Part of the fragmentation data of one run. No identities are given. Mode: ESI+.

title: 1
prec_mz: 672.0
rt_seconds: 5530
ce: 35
mz: [265.1, 383.2, 419.0, 449.0, 505.2, 511.3, 525.6, 583.3, 611.6, 624.6, 625.6, 636.2, 653.4, 654.6]
intensity: [25, 19, 17, 23, 19, 18, 20, 41, 23, 27, 17, 21, 100, 31]

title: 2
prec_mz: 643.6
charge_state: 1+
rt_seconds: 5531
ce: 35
mz: [237.0, 255.3, 293.3, 335.5, 373.1, 549.5, 552.1, 555.4, 567.5, 597.2, 607.5, 611.5, 625.2, 626.8]
intensity: [23, 28, 32, 31, 24, 28, 19, 18, 20, 21, 24, 33, 100, 19]

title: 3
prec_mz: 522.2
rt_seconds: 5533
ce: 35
mz: [184.0, 504.4, 505.2]
intensity: [99, 100, 8]

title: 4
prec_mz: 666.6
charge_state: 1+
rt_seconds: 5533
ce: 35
mz: [193.4, 301.0, 311.5, 330.3, 476.5, 479.2, 520.3, 585.6, 594.8, 620.6, 630.2, 648.3, 649.2, 649.9]
intensity: [18, 19, 27, 19, 18, 18, 21, 27, 18, 21, 45, 100, 44, 59]

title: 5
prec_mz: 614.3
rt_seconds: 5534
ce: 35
mz: [219.2, 385.3, 439.4, 487.6, 517.5, 565.1, 567.5, 568.3, 570.3, 572.2, 573.3, 578.4, 596.0, 597.4]
intensity: [14, 14, 13, 16, 18, 22, 14, 61, 16, 75, 38, 14, 100, 41]

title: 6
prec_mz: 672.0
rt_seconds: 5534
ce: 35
mz: [353.4, 389.4, 395.4, 399.1, 439.2, 499.4, 505.4, 526.3, 541.4, 593.3, 611.1, 625.2, 653.5, 655.4]
intensity: [10, 15, 10, 14, 9, 11, 12, 10, 17, 9, 22, 22, 100, 10]

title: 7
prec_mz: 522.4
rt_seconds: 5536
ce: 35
mz: [184.1, 504.4, 505.2]
intensity: [90, 100, 4]

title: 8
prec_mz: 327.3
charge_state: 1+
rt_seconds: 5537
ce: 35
mz: [128.9, 130.0, 143.0, 143.9, 154.9, 213.1, 214.1, 228.2, 250.2, 282.2, 292.3, 300.3, 309.1, 310.2]
intensity: [3, 3, 3, 3, 2, 3, 4, 5, 7, 7, 3, 2, 3, 100]

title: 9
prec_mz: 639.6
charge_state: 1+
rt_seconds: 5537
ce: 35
mz: [187.2, 188.9, 369.4, 371.3, 387.3, 389.2, 404.8, 407.0, 417.3, 524.0, 603.9, 607.6, 611.4, 621.5]
intensity: [10, 10, 19, 21, 20, 69, 11, 55, 18, 10, 11, 20, 46, 100]

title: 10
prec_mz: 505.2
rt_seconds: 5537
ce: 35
mz: [245.1, 263.1, 373.1, 381.2, 383.2, 401.2, 417.5, 430.4, 431.3, 445.3, 447.3, 486.7, 487.4, 488.3]
intensity: [65, 31, 27, 29, 68, 35, 32, 34, 39, 39, 47, 53, 100, 28]

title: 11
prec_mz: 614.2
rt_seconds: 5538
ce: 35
mz: [223.2, 361.3, 431.4, 454.4, 498.2, 550.2, 568.2, 572.3, 573.1, 578.1, 593.6, 595.5, 596.6, 597.5]
intensity: [22, 19, 19, 25, 20, 19, 100, 94, 47, 24, 26, 72, 73, 23]

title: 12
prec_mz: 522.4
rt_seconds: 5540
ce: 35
mz: [184.0, 504.4, 505.2]
intensity: [90, 100, 4]

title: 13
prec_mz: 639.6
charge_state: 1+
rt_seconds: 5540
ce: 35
mz: [283.4, 325.1, 369.4, 371.3, 387.2, 389.2, 407.0, 431.4, 467.4, 551.3, 579.4, 593.1, 611.3, 621.4]
intensity: [7, 9, 15, 16, 10, 53, 41, 8, 9, 11, 12, 8, 19, 100]

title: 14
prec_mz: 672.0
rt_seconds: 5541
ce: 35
mz: [265.2, 409.3, 427.5, 473.6, 567.0, 582.8, 597.4, 611.5, 617.4, 621.3, 625.6, 653.1, 653.9, 654.6]
intensity: [26, 13, 16, 22, 18, 20, 18, 25, 24, 15, 20, 100, 63, 19]

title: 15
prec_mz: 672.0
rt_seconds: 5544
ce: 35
mz: [365.4, 457.4, 541.6, 543.3, 551.3, 567.6, 597.9, 609.8, 625.9, 627.2, 636.6, 653.5, 654.4, 662.7]
intensity: [15, 12, 15, 15, 13, 12, 16, 12, 14, 13, 12, 100, 14, 25]

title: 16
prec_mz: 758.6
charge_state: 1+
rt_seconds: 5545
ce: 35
mz: [278.1, 380.3, 401.2, 439.3, 475.6, 553.4, 557.7, 656.0, 694.9, 712.7, 724.3, 739.5, 740.6, 741.6]
intensity: [10, 11, 11, 10, 12, 10, 16, 18, 21, 13, 25, 41, 100, 14]

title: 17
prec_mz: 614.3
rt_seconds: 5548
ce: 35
mz: [237.0, 323.3, 333.2, 367.1, 381.2, 439.4, 509.5, 567.8, 572.2, 573.2, 579.5, 595.5, 596.3, 597.2]
intensity: [14, 12, 11, 14, 17, 13, 14, 16, 100, 41, 15, 40, 49, 45]

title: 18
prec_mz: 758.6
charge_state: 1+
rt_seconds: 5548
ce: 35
mz: [281.2, 467.4, 496.4, 503.0, 629.3, 668.1, 699.2, 711.4, 712.0, 722.9, 725.3, 739.8, 740.6, 741.5]
intensity: [22, 22, 41, 62, 33, 23, 25, 27, 44, 58, 65, 84, 100, 32]

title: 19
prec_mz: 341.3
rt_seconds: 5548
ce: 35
mz: [120.9, 135.0, 143.0, 157.0, 159.0, 169.0, 172.9, 187.1, 209.1, 247.2, 295.1, 299.2, 305.2, 323.3]
intensity: [5, 6, 4, 3, 6, 3, 6, 3, 3, 7, 6, 4, 7, 100]

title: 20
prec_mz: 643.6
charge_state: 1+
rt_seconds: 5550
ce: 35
mz: [239.5, 335.2, 347.4, 373.4, 395.1, 397.2, 483.3, 495.3, 543.6, 555.6, 583.6, 585.7, 597.3, 625.3]
intensity: [21, 40, 38, 23, 22, 33, 22, 29, 20, 28, 39, 21, 34, 100]

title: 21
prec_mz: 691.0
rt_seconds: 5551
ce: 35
mz: [299.1, 327.0, 371.2, 402.3, 447.5, 508.8, 547.2, 587.5, 603.5, 617.6, 654.1, 655.6, 659.6, 672.5]
intensity: [27, 26, 46, 28, 32, 38, 31, 32, 39, 28, 40, 27, 27, 100]

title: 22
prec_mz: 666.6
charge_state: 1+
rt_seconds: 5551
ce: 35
mz: [367.2, 425.7, 431.1, 475.3, 487.3, 497.4, 521.3, 549.0, 553.7, 580.3, 601.1, 623.1, 633.1, 649.4]
intensity: [13, 14, 23, 13, 19, 17, 19, 14, 14, 14, 13, 13, 12, 100]

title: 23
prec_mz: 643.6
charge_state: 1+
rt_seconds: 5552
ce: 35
mz: [215.9, 257.1, 371.0, 380.9, 384.9, 459.2, 557.5, 585.5, 586.5, 598.1, 608.4, 625.1, 626.5, 627.4]
intensity: [27, 32, 28, 35, 28, 100, 40, 27, 42, 34, 35, 31, 86, 68]

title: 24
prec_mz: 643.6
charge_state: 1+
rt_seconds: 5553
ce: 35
mz: [335.3, 336.4, 383.1, 529.2, 543.5, 555.5, 567.1, 569.7, 585.5, 590.4, 597.4, 602.2, 625.4, 626.5]
intensity: [46, 12, 13, 15, 12, 13, 14, 15, 13, 12, 12, 15, 100, 18]

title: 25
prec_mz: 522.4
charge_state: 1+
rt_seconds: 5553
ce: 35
mz: [184.0, 185.1, 351.5, 435.2, 463.3, 504.4, 505.4]
intensity: [51, 7, 3, 4, 6, 12, 100]

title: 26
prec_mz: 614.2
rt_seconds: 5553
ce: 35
mz: [305.3, 349.0, 441.5, 527.3, 547.9, 553.3, 570.1, 572.2, 573.2, 579.2, 581.7, 595.6, 596.4, 597.5]
intensity: [9, 20, 11, 10, 11, 11, 12, 100, 36, 10, 10, 44, 39, 22]

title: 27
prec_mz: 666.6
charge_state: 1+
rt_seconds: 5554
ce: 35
mz: [217.1, 221.1, 328.1, 361.2, 401.1, 429.1, 551.2, 561.3, 579.5, 595.5, 607.7, 631.5, 649.0, 649.7]
intensity: [23, 21, 29, 24, 33, 23, 27, 23, 39, 26, 34, 30, 40, 100]

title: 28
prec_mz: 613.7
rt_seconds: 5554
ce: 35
mz: [306.9, 311.2, 386.7, 435.5, 465.2, 539.4, 553.5, 554.3, 555.4, 564.5, 572.2, 578.2, 595.5, 596.4]
intensity: [15, 19, 11, 21, 11, 11, 12, 22, 21, 14, 90, 24, 100, 23]

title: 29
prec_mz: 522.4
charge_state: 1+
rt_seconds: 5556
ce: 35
mz: [184.0, 185.0, 463.5, 504.4, 505.4]
intensity: [38, 9, 2, 7, 100]

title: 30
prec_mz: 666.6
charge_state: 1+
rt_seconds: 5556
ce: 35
mz: [226.0, 267.2, 351.5, 408.6, 420.3, 504.2, 517.4, 523.2, 592.4, 602.5, 630.4, 635.2, 648.5, 649.6]
intensity: [17, 15, 17, 16, 14, 17, 15, 20, 15, 21, 25, 32, 100, 33]

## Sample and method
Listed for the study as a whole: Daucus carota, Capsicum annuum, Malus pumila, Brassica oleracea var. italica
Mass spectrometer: LTQ-FT (Thermo Fisher Scientific)
Run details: organism: Citrus unshiu; tissue: peeled fruit; isolate: KDRI2022_SE62_KP010
Dataset: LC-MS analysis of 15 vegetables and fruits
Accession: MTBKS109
